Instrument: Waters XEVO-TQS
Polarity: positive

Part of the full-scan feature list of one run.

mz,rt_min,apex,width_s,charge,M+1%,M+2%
110.883,18.95,4.3e6,9,-,-,-
173.769,18.95,3.8e6,18,-,-,-
172.937,18.96,6.9e6,7,-,-,-
174.986,18.96,5.6e6,13,-,-,-
175.178,18.96,5.3e6,12,-,-,-
295.113,18.96,5.0e6,45,-,-,-
165.060,18.96,4.8e6,14,-,-,-
243.183,18.96,4.4e6,23,-,-,-
174.602,18.96,4.1e6,6,-,-,-
147.065,18.96,4.0e6,7,-,-,-
174.089,18.96,3.7e6,11,-,-,-
326.807,18.96,3.3e6,7,-,-,-
258.935,18.98,5.4e6,50,-,-,-
175.306,18.98,5.0e6,10,-,-,-
337.116,18.98,4.4e6,23,-,-,-
274.879,18.98,4.0e6,10,-,-,-
601.409,18.98,4.0e6,8,-,-,-
143.031,18.98,4.0e6,6,-,-,-
285.316,18.98,3.6e6,13,-,-,-
302.924,18.98,3.4e6,21,-,-,-
242.863,19.00,5.1e6,36,-,-,-
146.937,19.00,5.1e6,6,-,-,-
193.236,19.00,4.4e6,5,-,-,-
232.809,19.00,4.4e6,17,-,-,-
232.874,19.00,4.2e6,16,-,-,-
164.804,19.00,4.1e6,7,-,-,-
244.912,19.00,4.0e6,11,-,-,-
428.803,19.00,3.7e6,10,-,-,-
164.996,19.00,3.6e6,6,-,-,-
586.108,19.01,5.2e6,16,-,-,-
216.737,19.01,5.1e6,11,-,-,-
259.319,19.01,4.9e6,28,-,-,-
234.987,19.01,4.7e6,17,-,-,-
259.127,19.01,4.4e6,41,-,-,-
233.130,19.01,4.3e6,23,-,-,-
286.981,19.01,4.3e6,23,-,-,-
292.680,19.01,4.2e6,12,-,-,-
327.000,19.01,4.1e6,18,-,-,-
242.799,19.01,4.1e6,35,-,-,-
258.679,19.01,3.9e6,6,-,-,-
